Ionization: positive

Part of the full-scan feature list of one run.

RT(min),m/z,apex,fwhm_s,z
4.23,625.241,4.7e4,2,-
4.23,625.814,4.7e4,2,-
4.23,631.539,4.4e4,3,-
4.23,637.973,3.9e4,3,-
4.23,632.527,3.7e4,2,-
4.23,638.821,3.4e4,2,-
4.23,725.626,3.4e4,2,-
4.23,631.969,3.3e4,2,-
4.23,726.618,3.2e4,2,-
4.23,620.655,3.1e4,2,-
4.23,626.806,3.1e4,2,-
4.23,734.128,3.1e4,2,-
4.23,624.537,3.0e4,2,-
4.23,718.454,3.0e4,2,-
4.23,638.532,2.9e4,2,-
4.23,635.666,2.9e4,1,-
4.23,727.444,2.9e4,2,-
4.23,638.122,2.8e4,2,-
4.23,734.782,2.7e4,2,-
4.23,741.288,2.6e4,2,1
4.23,637.678,2.6e4,2,-
4.23,641.823,2.5e4,2,-
4.23,620.232,2.5e4,2,-
4.23,627.661,2.3e4,1,-
4.23,639.241,2.3e4,2,-
4.23,868.334,2.1e4,2,-
4.23,741.455,2.1e4,2,-
4.23,550.464,1.8e4,2,-
4.23,629.510,1.8e4,2,-
4.23,728.275,1.8e4,1,-
4.24,637.827,4.9e4,2,-
4.24,631.817,4.8e4,2,-
4.24,630.974,4.1e4,2,-
4.24,632.387,4.1e4,2,-
4.24,638.678,3.9e4,2,-
4.24,631.118,3.3e4,2,-
4.24,626.244,3.3e4,2,-
4.24,626.657,3.3e4,2,-
4.24,632.951,2.7e4,2,-
4.24,643.973,2.6e4,2,-
4.24,733.131,2.6e4,2,-
4.24,637.124,2.6e4,2,-
4.24,629.115,2.6e4,2,-
4.24,733.292,2.4e4,2,-
4.24,727.613,2.4e4,1,-
4.24,638.966,2.4e4,2,-
4.24,572.232,1.9e4,2,-
4.24,740.461,1.8e4,2,-
4.24,645.370,1.7e4,2,-
4.24,742.119,1.6e4,2,-
4.24,113.963,1.5e4,72,-
4.24,644.824,3.3e4,2,-
4.24,644.124,2.9e4,2,-
4.24,644.254,2.5e4,2,-
4.24,566.474,2.2e4,2,-
4.24,657.401,2.0e4,2,-
4.24,571.481,2.0e4,1,2
4.24,638.245,2.0e4,2,-
4.24,565.980,1.9e4,2,-
4.24,649.987,1.9e4,2,-
4.24,643.548,1.9e4,2,-
4.24,561.468,1.9e4,2,-
4.24,755.797,1.8e4,2,-
4.24,748.289,1.7e4,1,2
4.24,884.748,1.4e4,1,-
4.24,894.752,1.3e4,1,-
4.25,656.834,2.7e4,2,-
4.25,650.692,2.4e4,2,-
4.25,650.547,2.3e4,2,-
4.25,576.988,2.1e4,2,-
4.25,656.691,2.0e4,2,-
4.25,650.404,1.9e4,2,-
4.25,578.238,1.6e4,2,-
4.25,583.106,1.6e4,2,-
4.25,663.689,1.5e4,2,-
4.25,745.428,1.5e4,2,-
4.25,577.239,1.5e4,1,-
4.25,651.827,1.4e4,2,-
4.25,650.134,1.4e4,1,-
4.25,577.732,1.2e4,2,-
4.25,663.139,1.8e4,2,-
4.25,663.838,1.5e4,2,-
4.25,662.986,1.4e4,2,-
4.25,651.399,1.3e4,2,-
4.25,656.138,1.3e4,2,-
4.25,669.557,1.1e4,2,-
4.25,658.378,1.1e4,2,-
4.26,599.494,1.1e4,2,-
4.26,663.269,1.1e4,1,-
4.26,670.127,1.0e4,2,-
4.26,589.488,8.7e3,2,-
4.26,160.988,8.4e3,1,-
4.26,600.248,1.2e4,2,-
4.26,681.853,8.8e3,2,-
4.26,599.123,8.3e3,1,-
4.26,682.000,7.4e3,2,-
4.27,231.907,8.7e3,8,-
4.27,208.943,7.9e3,95,-
4.27,645.897,6.1e3,3,-
4.27,439.159,7.8e3,3,-
4.27,632.271,7.4e3,2,-
4.28,470.135,1.8e4,2,-
4.28,472.134,1.6e4,2,-
4.28,627.270,8.4e3,2,-
4.28,434.156,6.2e3,2,-
4.28,481.141,3.5e4,4,1
4.28,479.141,3.5e4,4,-
4.28,623.891,6.7e3,2,-
4.28,631.057,6.0e3,5,-
4.29,202.215,9.2e3,2,-
4.29,579.690,7.8e3,3,-
4.29,587.033,6.0e3,4,-
4.29,660.409,5.7e3,4,-
4.29,398.341,3.4e4,2,1
4.30,290.073,1.1e4,5,-
4.31,261.110,5.5e4,3,1
4.31,594.704,5.7e3,3,-
4.31,623.063,5.7e3,3,-
4.34,255.945,1.2e4,4,-
4.34,262.236,9.7e3,2,-
4.35,199.182,2.1e4,2,1
4.38,252.636,5.0e4,2,2
4.38,504.262,3.7e4,2,1
4.38,488.295,2.5e4,2,-
4.38,414.297,1.7e4,3,1
4.38,337.252,8.0e3,2,-
4.38,243.628,5.8e3,2,-
4.38,448.305,5.7e3,2,-
4.39,430.293,6.5e4,3,1
4.41,246.151,9.8e3,4,-
4.41,216.098,5.8e3,3,-
4.43,82.014,6.8e3,121,-
4.48,143.996,3.3e4,76,-
4.48,538.252,7.7e3,3,1
4.48,464.280,1.1e4,4,1
4.49,160.986,8.8e3,103,-
4.49,218.151,6.5e3,70,-
4.50,255.942,1.1e4,5,-
4.51,298.044,4.1e4,1,-
4.51,316.054,1.2e4,2,-
4.51,318.878,1.2e4,2,-
4.51,231.907,8.2e3,22,-
4.51,151.035,7.9e3,115,-
4.51,100.112,7.1e3,2,-
4.51,273.956,6.2e3,33,-
4.54,272.933,9.1e3,24,-
4.57,557.222,6.5e3,3,1
4.59,538.248,1.0e4,4,1
4.59,464.280,1.6e4,4,1
4.59,414.297,7.5e3,3,1
4.60,287.173,8.7e3,3,-
4.61,128.019,1.0e4,121,-
4.63,367.136,7.6e3,3,-
4.64,250.177,1.6e4,7,1
4.64,185.114,8.1e3,105,-
4.66,142.976,3.8e4,123,-
4.67,448.304,3.7e4,2,1
4.67,279.092,1.2e4,51,1
4.69,123.040,1.3e4,122,-
4.70,271.188,1.3e4,3,-
4.70,345.108,1.4e4,2,1
4.72,225.195,4.0e4,3,-
4.74,292.153,2.3e4,2,1
4.74,583.256,7.3e3,3,1
4.75,237.002,6.0e3,3,-
4.75,156.041,1.0e4,122,-
4.76,184.002,1.4e4,114,-
4.77,236.999,6.9e3,15,-
4.77,139.018,6.3e3,120,-
4.78,165.046,6.4e3,104,-
4.80,128.951,1.4e4,121,-
4.80,315.096,4.2e4,2,1
4.80,271.107,3.3e4,2,-
4.80,392.181,2.0e4,3,1
4.80,254.105,2.0e4,2,-
4.80,253.095,6.9e3,2,-
4.80,195.091,6.7e3,2,-
4.80,224.091,6.5e3,3,-
4.80,241.099,6.0e3,3,-
4.81,347.123,2.6e4,2,1
4.81,239.082,1.2e4,3,-
4.83,353.155,6.8e3,2,-
4.86,309.130,1.7e4,3,1
4.89,130.967,2.8e4,105,-
4.90,583.253,7.8e3,3,1
4.90,432.308,6.7e3,3,-
4.91,414.299,8.1e4,2,1
4.91,299.183,3.5e4,3,1
4.91,488.268,1.1e4,3,1
4.91,472.299,1.0e4,3,1
4.92,230.246,3.4e4,3,1
4.94,272.933,9.0e3,11,-
4.97,583.252,1.0e4,2,1
4.98,245.077,7.0e3,2,-
5.01,298.044,3.8e4,2,-
5.01,88.952,2.0e4,1,-
5.01,198.940,1.8e4,1,-
5.01,188.919,1.5e4,1,-
5.01,318.877,1.3e4,2,-
5.01,231.907,8.7e3,33,-
5.01,316.932,7.9e3,1,-
5.01,280.095,5.7e3,2,-
5.02,488.268,2.5e4,3,1
5.02,432.310,2.2e4,3,1
5.02,472.300,2.0e4,3,1
5.02,167.013,1.6e4,121,-
5.02,244.638,1.5e4,3,-
5.02,158.961,1.2e4,105,-
5.02,265.150,1.1e4,3,-
5.02,272.936,9.1e3,5,-
5.02,256.148,6.5e3,3,-
5.02,253.642,6.3e3,3,-
5.02,272.257,7.3e3,2,-
5.04,97.991,4.5e4,106,-
5.08,236.999,6.1e3,2,-
5.09,288.287,2.1e4,2,1
5.09,272.933,9.0e3,6,-
5.11,318.107,1.6e4,3,1
5.11,535.206,4.0e4,3,1
5.11,318.104,1.5e4,4,1
5.13,236.999,5.7e3,10,-
5.14,254.249,1.3e4,2,1
5.16,214.252,1.9e4,3,-
5.16,350.987,8.1e3,4,-
5.16,348.988,8.0e3,4,-
5.18,110.008,1.7e4,121,-
5.18,255.945,1.3e4,58,-
5.22,230.246,3.0e4,2,1
5.23,239.966,9.2e3,101,-
5.24,272.933,9.2e3,12,-
5.28,839.662,1.1e4,3,-
5.28,847.054,8.3e3,3,1
5.28,839.864,7.6e3,3,-
5.28,847.251,7.2e3,3,-
5.28,238.216,6.8e3,3,-
5.28,839.466,1.2e4,3,1
5.28,839.264,1.0e4,3,1
5.28,846.858,6.1e3,2,1
5.32,280.263,4.4e4,2,1
5.32,298.273,7.1e3,3,-
5.32,174.127,3.8e4,3,1
5.33,387.322,5.4e4,2,1
5.34,324.236,1.2e4,3,-
5.39,272.936,9.0e3,8,-
5.41,437.192,2.5e4,3,1
5.41,453.166,8.1e3,3,1
5.42,415.211,8.1e3,3,1
5.43,268.264,1.3e4,3,1
5.43,429.370,2.3e4,3,1
5.44,346.199,1.9e4,3,1
5.45,459.465,2.9e4,2,1
5.45,238.112,2.8e4,2,2
5.45,325.138,7.9e3,2,1
5.45,159.076,7.5e3,3,-
5.45,307.128,6.9e3,2,-
5.46,272.933,7.7e3,3,-
5.48,413.337,7.0e4,3,1
5.49,61.008,7.5e3,119,-
5.49,337.234,6.1e3,5,-
5.50,302.305,3.7e4,2,-
5.50,468.305,1.0e4,3,-
5.50,293.209,6.8e3,5,1
5.51,225.090,6.9e3,2,-
5.51,232.930,8.9e4,2,-
5.51,279.097,5.4e4,1,1
5.51,298.045,3.3e4,2,-
5.51,362.890,2.6e4,1,-
5.51,241.981,2.0e4,2,-
5.51,101.950,1.0e4,75,-
5.51,318.875,9.3e3,3,-
5.51,231.907,8.1e3,7,-
5.52,214.090,5.1e4,123,-
5.52,158.027,2.9e4,123,-
5.52,539.209,1.4e4,2,1
5.52,272.936,8.7e3,3,-
5.53,231.904,6.1e3,3,-
5.55,272.200,2.5e4,3,1
5.55,459.380,8.1e3,3,1
5.58,500.277,8.6e3,2,1
5.58,288.200,9.7e3,3,-
5.59,455.385,9.7e3,3,1
5.60,426.261,6.6e3,3,1
5.61,382.317,1.4e4,3,1
5.62,359.240,8.3e4,3,1
5.62,175.133,8.1e3,3,-
5.62,253.633,2.7e4,3,-
5.62,490.289,1.0e4,3,1
5.63,104.106,2.8e4,3,1
5.63,272.936,8.0e3,12,-
5.63,552.261,6.8e3,3,1
5.64,263.201,9.7e3,3,-
5.65,350.255,5.9e3,5,-
5.67,81.521,2.0e4,118,-
5.67,518.325,1.7e4,3,1
5.67,500.278,1.2e4,3,1
5.68,228.270,3.2e4,2,1
5.68,786.597,6.1e3,71,-
5.69,542.324,3.0e4,3,1
5.69,494.323,1.8e4,3,1
5.69,279.096,9.4e3,4,-
5.69,290.639,9.1e3,3,2
5.69,134.117,5.9e3,120,-
5.71,231.907,6.1e3,3,-
5.72,300.292,7.0e4,2,1
5.72,322.270,3.5e4,3,1
5.72,252.269,1.5e4,2,1
5.72,282.583,7.6e3,2,-
5.72,264.268,1.2e4,3,-
5.74,289.143,9.1e4,3,1
5.74,149.060,1.2e4,3,-
5.76,416.337,1.8e4,3,1
5.77,410.266,1.5e4,3,1
5.78,452.278,5.5e4,3,1
5.78,242.285,1.5e4,2,1
5.78,245.615,7.1e3,3,2
5.78,447.181,6.3e3,3,-
5.80,266.638,3.5e4,4,-
5.80,272.933,6.7e3,2,-
5.80,516.307,1.2e4,3,1
5.80,578.276,7.4e3,3,1
5.81,372.309,3.1e4,2,1
5.82,304.299,1.5e4,3,1
5.82,270.625,6.6e3,5,2
5.82,524.271,5.7e3,4,-
5.83,502.293,5.4e4,5,1
5.83,255.193,3.0e4,3,-
5.83,482.327,8.2e3,2,1
5.83,497.197,7.2e3,11,1
5.84,270.622,6.0e3,6,-
5.84,277.236,7.6e3,3,-
5.85,256.299,5.9e3,3,-
5.86,343.245,2.0e4,3,1
5.86,511.159,1.8e4,3,1
5.86,321.265,1.2e4,2,-
5.86,527.131,1.1e4,3,1
5.87,302.305,7.6e4,3,1
5.87,284.295,1.9e4,3,1
5.87,452.279,9.6e3,3,1
5.87,272.933,7.0e3,4,-
5.87,659.247,6.0e3,5,1
5.88,415.353,1.2e4,3,1
5.88,478.294,3.2e4,3,1
5.88,337.273,1.8e4,7,1
5.88,526.293,1.6e4,3,-
5.88,479.293,7.6e3,4,1
5.90,361.274,2.0e4,8,1
5.91,542.323,4.5e4,2,1
5.91,568.341,1.3e4,3,1
5.91,330.127,6.2e3,5,2
5.91,280.150,2.1e4,3,-
5.91,604.292,1.6e4,3,1
5.91,520.575,1.6e4,2,-
5.91,271.660,8.9e3,3,2
5.91,240.099,8.3e3,2,-
5.91,319.195,7.1e3,3,1
5.91,621.286,6.8e3,3,-
5.92,321.623,9.6e3,3,1
5.92,544.339,4.9e4,3,1
5.92,291.646,1.3e4,3,2
5.92,566.323,5.9e3,2,-
5.94,440.276,6.0e3,3,-
5.95,112.978,1.5e4,122,-
5.96,260.641,1.8e4,3,-
5.97,526.291,3.8e4,3,1
5.97,398.326,6.3e3,4,-
5.99,303.648,2.9e4,3,2
5.99,473.198,3.1e4,3,1
5.99,516.241,1.9e4,3,-
5.99,524.272,5.8e3,2,-
6.00,502.294,7.4e4,3,1
6.00,258.626,2.3e4,3,2
6.00,500.272,2.3e4,3,1
6.00,590.320,2.0e4,3,1
6.00,337.274,1.6e4,3,1
6.00,460.279,1.3e4,3,1
6.00,457.399,1.1e4,3,1
6.00,478.514,1.0e4,2,-
6.00,455.186,9.3e3,3,1
6.00,479.186,8.1e3,3,-
6.00,497.198,6.5e3,3,-
6.01,279.092,1.2e4,34,-
6.01,298.045,3.3e4,2,-
6.01,188.919,1.4e4,2,-
6.01,318.878,1.3e4,1,-
6.01,231.909,1.0e4,16,-
6.01,100.111,5.8e3,3,-
6.02,603.292,1.4e4,5,-
6.02,659.250,8.9e3,6,1
6.02,518.291,8.5e3,3,2
6.02,604.293,8.2e4,3,1
6.02,291.646,4.8e4,3,2
6.02,520.753,4.8e4,3,1
6.02,566.320,4.4e4,3,1
6.02,539.316,4.1e4,3,2
6.02,271.660,3.8e4,3,2
6.02,321.624,3.4e4,3,1
6.02,520.870,3.0e4,2,1
6.02,558.294,3.0e4,2,1
6.02,621.282,2.4e4,3,-
6.02,542.558,2.3e4,2,-
